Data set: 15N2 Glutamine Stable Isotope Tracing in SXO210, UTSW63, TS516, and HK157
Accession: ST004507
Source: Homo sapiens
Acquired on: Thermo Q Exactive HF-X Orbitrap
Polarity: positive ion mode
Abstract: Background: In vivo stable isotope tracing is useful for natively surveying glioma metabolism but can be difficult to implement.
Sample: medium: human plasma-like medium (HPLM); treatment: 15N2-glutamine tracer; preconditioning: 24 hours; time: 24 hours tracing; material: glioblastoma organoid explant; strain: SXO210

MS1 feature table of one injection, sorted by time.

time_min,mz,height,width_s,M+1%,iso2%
9.53,261.036,3.6e4,8,-,-
9.53,115.086,3.3e4,17,-,-
9.55,242.641,5.4e4,22,-,-
9.57,243.025,7.8e4,13,-,-
9.57,146.081,6.7e4,28,-,-
9.57,400.242,3.3e4,56,-,-
9.59,372.102,6.3e4,7,-,-
9.61,122.079,1.1e5,24,-,-
9.61,157.097,3.5e4,21,-,-
9.61,236.898,3.2e4,13,-,-
9.63,158.012,3.0e4,24,-,-
9.65,114.091,6.8e5,28,-,-
9.65,74.060,2.8e5,248,-,-
9.65,244.128,4.1e4,19,-,-
9.67,122.077,1.1e5,5,-,-
9.67,131.117,6.8e4,42,-,-
9.67,195.122,6.3e4,8,-,-
9.67,448.115,5.3e4,55,-,-
9.67,118.089,4.2e4,8,-,-
9.67,168.068,4.2e4,15,-,-
9.67,164.929,3.6e4,40,-,-
9.67,118.064,3.5e4,14,-,-
9.67,204.044,3.0e4,14,-,-
9.69,74.060,7.5e4,10,-,-
9.69,208.990,4.4e4,16,-,-
9.69,220.925,4.2e4,14,-,-
9.69,142.097,3.9e4,63,-,-
9.69,416.859,3.8e4,77,-,-
9.69,288.945,3.5e4,10,-,-
9.69,184.919,3.2e4,33,-,-
9.71,114.091,6.6e5,15,-,-
9.71,382.875,5.5e4,24,-,-
9.71,375.007,3.7e4,53,-,-
9.74,188.092,4.0e4,13,-,-
9.76,180.903,4.5e4,6,-,-
9.76,88.087,3.6e4,26,-,-
9.76,91.094,3.3e4,29,-,-
9.78,75.100,4.2e4,17,-,-
9.78,100.039,3.7e4,60,-,-
9.80,142.948,7.5e4,26,-,-
9.80,225.060,3.0e4,38,-,-
9.80,300.200,3.0e4,13,-,-
9.82,124.087,4.5e5,14,-,-
9.82,89.071,1.4e5,127,-,-
9.84,405.007,7.3e4,8,-,-
9.84,199.001,3.9e4,10,-,-
9.84,112.895,3.8e4,16,-,-
9.84,222.004,3.6e4,29,-,-
9.86,283.017,1.1e5,9,-,-
9.86,225.237,8.4e4,15,-,-
9.86,98.984,5.2e4,15,-,-
9.86,388.126,4.6e4,17,-,-
9.86,118.065,4.0e4,15,-,-
9.88,225.015,6.5e4,7,-,-
9.88,305.000,4.4e4,21,-,-
9.88,370.121,3.5e4,47,-,-
9.88,122.096,3.4e4,50,-,-
9.88,288.945,3.3e4,7,-,-
9.88,281.050,3.1e4,8,-,-
9.90,78.956,2.3e5,107,-,-
9.90,132.101,2.1e5,88,-,-
9.90,104.992,7.6e4,62,-,-
9.90,127.039,6.7e4,12,-,-
9.90,320.973,6.3e4,6,-,-
9.90,261.036,6.0e4,15,-,-
9.90,165.065,3.6e4,29,-,-
9.90,212.113,3.6e4,28,-,-
9.90,243.025,3.5e4,13,-,-
9.90,241.154,3.2e4,6,-,-
9.90,199.107,3.1e4,19,-,-
9.90,389.229,3.1e4,8,-,-
9.92,124.087,6.3e5,9,-,-
9.92,125.071,4.1e5,143,-,-
9.92,212.099,2.0e5,6,-,-
9.92,76.076,1.4e5,28,-,-
9.92,136.087,6.2e4,26,-,-
9.92,228.089,4.4e4,12,-,-
9.92,71.060,4.0e4,13,-,-
9.92,251.053,3.3e4,16,-,-
9.94,278.062,4.2e4,12,-,-
9.94,129.102,3.1e4,23,-,-
10.00,158.012,3.1e4,8,-,-
10.00,250.891,3.0e4,13,-,-
10.02,185.091,3.3e4,26,-,-
10.04,238.128,3.6e4,111,-,-
10.04,74.071,3.2e4,9,-,-
10.05,169.133,4.9e4,30,-,-
10.05,212.000,4.2e4,13,-,-
10.05,165.113,3.8e4,15,-,-
10.07,244.932,4.3e4,50,-,-
10.07,118.065,3.8e4,8,-,-
10.07,375.007,3.7e4,13,-,-
10.07,278.902,3.2e4,73,-,-
10.09,114.091,6.4e5,87,-,-
10.09,164.127,1.0e5,23,-,-
10.09,400.885,5.0e4,50,-,-
10.11,209.012,4.2e4,77,-,-
10.13,124.087,4.5e5,29,-,-
10.13,225.235,8.0e4,7,-,-
10.13,212.089,7.6e4,16,-,-
10.13,465.145,3.8e4,6,-,-
10.13,95.058,3.7e4,8,-,-
10.13,150.109,3.4e4,7,-,-
10.13,82.065,3.4e4,17,-,-
10.15,171.112,6.9e5,13,-,-
10.15,160.901,1.8e5,71,-,-
10.15,80.948,8.9e4,12,-,-
10.15,239.105,7.2e4,5,-,-
10.15,322.909,6.1e4,12,-,-
10.15,246.996,4.3e4,36,-,-
10.15,138.066,3.8e4,19,-,-
10.15,224.062,3.5e4,48,-,-
10.15,170.117,3.2e4,49,-,-
10.17,158.921,5.6e4,14,-,-
10.17,178.986,4.5e4,15,-,-
10.17,403.182,4.0e4,12,-,-
10.17,148.060,3.7e4,45,-,-
10.17,224.127,3.6e4,65,-,-
10.17,260.906,3.5e4,27,-,-
10.19,72.044,7.1e4,44,-,-
10.19,320.872,4.2e4,82,-,-
10.19,296.101,4.0e4,10,-,-
10.21,166.086,3.3e4,70,-,-
10.25,90.091,7.6e5,24,-,-
10.25,171.112,6.9e5,12,-,-
10.25,613.155,1.8e5,13,23,-
10.25,127.086,3.6e4,26,-,-
10.25,157.097,3.4e4,29,-,-
10.27,212.101,1.2e5,19,-,-
10.27,151.096,3.7e4,83,-,-
10.27,150.116,3.6e4,10,-,-
10.27,281.050,3.3e4,15,-,-
10.31,144.927,3.4e5,81,-,-
10.31,112.895,4.5e4,23,-,-
10.31,172.153,3.7e4,10,-,-
10.31,126.066,3.2e4,86,-,-
10.33,212.088,5.6e4,6,-,-
10.35,98.071,7.6e4,7,-,-
10.35,202.179,6.3e4,22,-,-
10.37,128.953,3.6e5,71,-,-
10.37,300.200,3.0e4,26,-,-
10.38,194.084,4.2e4,13,-,-
10.38,266.172,3.1e4,14,-,-
10.38,390.875,3.0e4,16,-,-
10.44,94.065,4.4e4,24,-,-
10.44,139.988,3.1e4,45,-,-
10.46,194.997,3.1e4,29,-,-
10.48,281.050,3.5e4,16,-,-
10.48,200.127,3.4e4,147,-,-
10.52,118.089,6.1e4,22,-,-
10.52,120.102,3.1e4,57,-,-
10.54,123.078,3.5e4,14,-,-
10.56,118.122,7.9e5,7,-,-
10.56,171.112,7.0e5,16,-,-
10.56,212.088,6.8e4,14,-,-
10.56,115.086,3.4e4,47,-,-
10.58,149.023,6.5e5,34,-,-
10.58,181.028,5.3e5,61,-,-
10.58,124.087,3.1e5,6,-,-
10.58,233.914,3.7e4,28,-,-
10.62,156.076,5.6e5,17,-,-
10.62,212.089,6.5e4,13,-,-
10.62,142.086,3.1e4,60,-,-
10.62,100.039,3.1e4,20,-,-
10.62,139.086,3.0e4,6,-,-
10.64,142.938,2.7e5,8,-,-
10.64,158.912,1.9e5,9,-,-
10.64,164.920,1.9e5,9,-,-
10.64,180.894,1.9e5,10,-,-
10.64,278.860,8.8e4,7,-,-
10.64,262.886,7.7e4,6,-,-
10.64,203.150,7.2e4,20,-,-
10.64,183.965,6.4e4,8,-,-
10.64,180.086,5.9e4,12,-,-
10.64,174.886,5.5e4,8,-,-
10.64,156.990,3.4e4,33,-,-
10.64,297.158,3.2e4,21,-,-
10.64,160.060,3.1e4,16,-,-
10.66,90.091,8.0e5,28,-,-
10.66,293.097,7.7e5,6,6,-
10.66,331.053,1.1e5,6,-,-
10.66,263.086,7.6e4,7,-,-
10.66,179.063,4.8e4,10,-,-
10.66,300.842,3.5e4,5,-,-
10.66,156.980,3.3e4,30,-,-
10.66,262.896,3.1e4,8,-,-
10.68,212.100,1.1e5,17,-,-
10.68,196.868,7.7e4,13,-,-
10.68,285.068,4.5e4,10,-,-
10.68,144.102,3.7e4,31,-,-
10.68,122.090,3.4e4,30,-,-
10.68,72.081,3.3e4,22,-,-
10.68,239.138,3.2e4,30,-,-
10.68,215.093,3.1e4,8,-,-
10.70,141.065,3.6e4,19,-,-
10.72,225.236,8.6e4,28,-,-
10.72,150.116,3.8e4,13,-,-
10.72,199.998,3.5e4,42,-,-
10.73,403.182,3.6e4,5,-,-
10.73,314.145,3.5e4,73,-,-
10.75,224.112,3.0e4,16,-,-
10.77,138.074,9.4e4,28,-,-
10.77,159.076,3.2e4,47,-,-
10.77,242.174,3.1e4,27,-,-
10.77,226.143,3.1e4,26,-,-
10.79,188.139,4.8e4,19,-,-
10.81,96.922,7.7e4,6,-,-
10.81,164.929,3.6e4,51,-,-
10.81,194.084,3.5e4,37,-,-
10.83,124.087,3.7e5,12,-,-
10.83,448.119,3.1e4,9,-,-
10.83,155.154,3.1e4,21,-,-
10.85,196.117,3.1e4,24,-,-
10.85,200.893,3.1e4,7,-,-
10.87,240.093,3.6e4,42,-,-
10.87,398.849,3.5e4,15,-,-
10.89,448.115,7.9e4,12,-,-
10.89,225.233,6.9e4,11,-,-
10.89,75.055,3.2e4,20,-,-
10.91,212.153,5.6e4,61,-,-
10.91,344.226,3.8e4,61,-,-
10.91,86.071,3.7e4,15,-,-
10.91,73.028,3.0e4,24,-,-
10.97,311.133,8.2e4,43,-,-
10.97,262.980,3.2e4,14,-,-
10.99,80.948,1.1e5,5,-,-
10.99,96.922,8.1e4,5,-,-
10.99,189.159,8.0e4,18,-,-
10.99,204.122,5.5e4,6,-,-
10.99,118.084,5.3e4,41,-,-
10.99,118.065,5.0e4,36,-,-
10.99,73.076,4.1e4,15,-,-
11.01,162.112,8.0e4,7,-,-
11.01,370.120,3.0e4,9,-,-
11.03,127.086,3.3e4,53,-,-
11.05,124.087,2.6e5,5,-,-
11.05,169.133,4.9e4,15,-,-
11.05,151.096,3.7e4,42,-,-
11.07,74.060,4.5e4,26,-,-
11.07,208.117,3.8e4,12,-,-
11.07,400.885,3.5e4,49,-,-
11.07,182.190,3.1e4,51,-,-
11.08,465.145,3.5e4,8,-,-
11.10,149.023,4.9e5,19,-,-
11.10,122.107,4.3e4,9,-,-
11.12,90.091,8.1e5,6,-,-
11.12,171.112,6.8e5,25,-,-
11.12,132.076,5.9e5,5,-,-
11.12,124.087,3.4e5,7,-,-
11.16,229.198,3.4e4,21,-,-
11.16,388.252,3.3e4,37,-,-
11.16,368.999,3.1e4,34,-,-
11.18,375.936,5.2e4,26,-,-
11.18,212.164,4.7e4,25,-,-
11.18,213.123,3.1e4,9,-,-
11.20,212.089,9.1e4,16,-,-
11.20,225.235,7.9e4,19,-,-
11.20,403.178,7.5e4,36,-,-
11.20,244.932,3.8e4,15,-,-
11.20,239.105,3.6e4,23,-,-
11.20,166.086,3.2e4,64,-,-
11.22,194.084,3.4e4,23,-,-
11.26,465.142,6.5e4,26,-,-
11.28,275.977,3.2e4,37,-,-
11.28,356.068,3.1e4,18,-,-
11.30,122.079,1.1e5,9,-,-
11.30,354.283,7.7e4,16,-,-
11.30,102.034,7.2e4,6,-,-
11.30,349.016,7.1e4,14,-,-
11.30,284.221,5.1e4,16,-,-
11.30,115.086,5.0e4,26,-,-
11.30,400.242,4.6e4,21,-,-
11.30,113.107,4.5e4,22,-,-
11.30,107.089,3.6e4,7,-,-
11.30,154.005,3.6e4,25,-,-
11.30,115.094,3.4e4,30,-,-
11.30,433.329,3.1e4,26,-,-
11.32,233.914,3.5e4,16,-,-
11.32,122.090,3.3e4,50,-,-
11.34,149.023,5.4e5,9,-,-
11.34,116.070,3.1e5,33,5,11
11.34,112.895,3.4e4,30,-,-
11.36,133.097,2.8e5,27,-,-
11.36,154.044,4.2e4,13,-,-
11.36,144.065,4.0e4,35,-,-
11.38,458.345,1.2e5,8,24,-
11.38,212.100,1.1e5,41,-,-
11.38,297.099,3.4e4,16,-,-
11.40,502.371,1.3e5,6,32,-
11.40,546.399,1.2e5,5,27,-
11.40,388.225,1.1e5,30,32,-
11.40,414.319,1.0e5,17,-,-
11.40,590.424,8.2e4,5,-,-
11.40,204.123,5.1e4,6,-,-
11.42,372.102,4.5e4,6,-,-
11.43,98.071,7.4e4,16,-,-
11.43,359.027,4.9e4,21,-,-
11.43,420.317,3.4e4,55,-,-
11.45,386.151,3.8e4,9,-,-
11.47,195.122,4.5e4,15,-,-
11.49,90.091,7.9e5,41,-,-
11.49,149.023,4.3e5,11,-,-
11.49,387.149,3.9e4,14,-,-
11.49,347.333,3.7e4,81,-,-
11.49,100.039,3.2e4,14,-,-
11.55,212.100,9.6e4,40,-,-
11.63,124.087,4.1e5,30,-,-
11.63,156.076,2.9e5,39,-,-
11.63,212.089,6.5e4,29,-,-
11.63,195.122,4.0e4,13,-,-
11.69,118.110,3.0e4,14,-,-
11.73,225.234,5.7e4,25,-,-
11.73,150.109,3.0e4,23,-,-
11.75,212.100,1.0e5,18,-,-
11.79,171.112,7.1e5,11,-,-
11.79,212.089,7.1e4,14,-,-
11.79,122.056,6.7e4,15,-,-
11.79,113.107,5.2e4,11,-,-
11.79,118.063,3.5e4,12,-,-
11.85,74.060,1.1e5,11,-,-
11.90,96.922,4.9e4,6,-,-
11.90,80.948,4.9e4,6,-,-
11.92,181.028,4.1e5,18,-,-
11.92,104.107,1.1e5,7,-,-
11.94,144.982,5.2e5,16,-,-
11.94,124.087,3.7e5,9,-,-
11.96,225.234,7.0e4,14,-,-
12.04,202.179,4.4e4,15,-,-
12.04,213.093,3.2e4,19,-,-
12.06,124.087,2.7e5,8,-,-
12.06,122.084,6.1e4,4,-,-
12.06,200.058,3.3e4,7,-,-
12.08,144.102,4.1e4,29,-,-
12.08,102.034,3.5e4,14,-,-
12.10,349.016,8.0e4,5,-,-
12.10,222.054,5.5e4,13,-,-
12.10,118.089,5.1e4,6,-,-
12.10,503.374,3.7e4,6,-,-
12.10,127.086,3.7e4,14,-,-
12.10,120.102,3.5e4,20,-,-
12.12,114.066,6.2e5,6,-,-
12.12,162.112,2.9e5,5,-,-
12.12,104.107,2.8e5,5,-,-
12.12,204.122,1.2e5,5,-,-
12.12,98.071,5.4e4,6,-,-
12.12,137.045,5.0e4,9,-,-
12.14,144.982,5.3e5,21,3,-
12.14,212.089,1.4e5,16,-,-
12.14,212.090,8.8e4,6,-,-
12.14,150.109,4.8e4,9,-,-
12.14,212.153,4.3e4,14,-,-
12.14,149.070,3.9e4,7,-,-
12.14,95.058,3.6e4,13,-,-
12.14,101.059,3.1e4,15,-,-
12.20,118.065,4.4e4,14,-,-
12.22,246.180,8.7e4,15,-,-
12.22,212.038,4.5e4,17,-,-
12.22,129.102,4.2e4,18,-,-
12.22,386.151,4.1e4,8,-,-
12.22,370.120,3.9e4,29,-,-
12.22,197.016,3.0e4,5,-,-
12.28,353.025,7.2e4,9,-,-
12.28,150.026,6.7e4,16,-,-
12.28,313.112,4.8e4,22,-,-
12.28,262.110,4.5e4,15,-,-
12.28,314.916,3.6e4,8,-,-
12.28,300.469,3.5e4,15,-,-
12.28,221.016,3.4e4,15,-,-
12.29,140.001,1.0e5,19,-,-
12.29,311.133,8.8e4,14,-,-
12.29,214.179,7.3e4,10,-,-
12.29,373.097,7.3e4,14,-,-
12.29,124.039,6.7e4,5,-,-
12.29,74.060,5.7e4,26,-,-
12.29,146.081,5.6e4,14,-,-
12.29,313.174,5.5e4,9,-,-
12.29,382.043,5.4e4,12,-,-
12.29,195.122,4.7e4,10,-,-
12.29,202.180,4.5e4,10,-,-
12.29,245.112,4.3e4,19,-,-
12.29,200.862,4.0e4,14,-,-
12.29,170.117,3.9e4,14,-,-
12.29,189.015,3.6e4,24,-,-
12.29,200.127,3.6e4,15,-,-
12.29,103.086,3.2e4,5,-,-
12.29,194.997,3.2e4,13,-,-
12.31,186.034,7.4e5,22,6,-
12.31,147.112,5.3e5,10,-,-
12.31,228.195,3.3e5,14,-,-
12.31,74.060,3.2e5,18,-,-
12.31,130.086,2.6e5,20,-,-
12.31,104.107,2.3e5,5,-,-
12.31,212.099,2.3e5,13,-,-
12.31,113.070,2.2e5,5,-,-
12.31,84.081,2.1e5,8,-,-
12.31,162.112,1.6e5,5,-,-
12.31,458.345,1.3e5,9,26,-
12.31,165.050,1.2e5,8,-,-
12.31,383.216,1.2e5,8,-,-
12.31,110.071,1.2e5,12,-,-
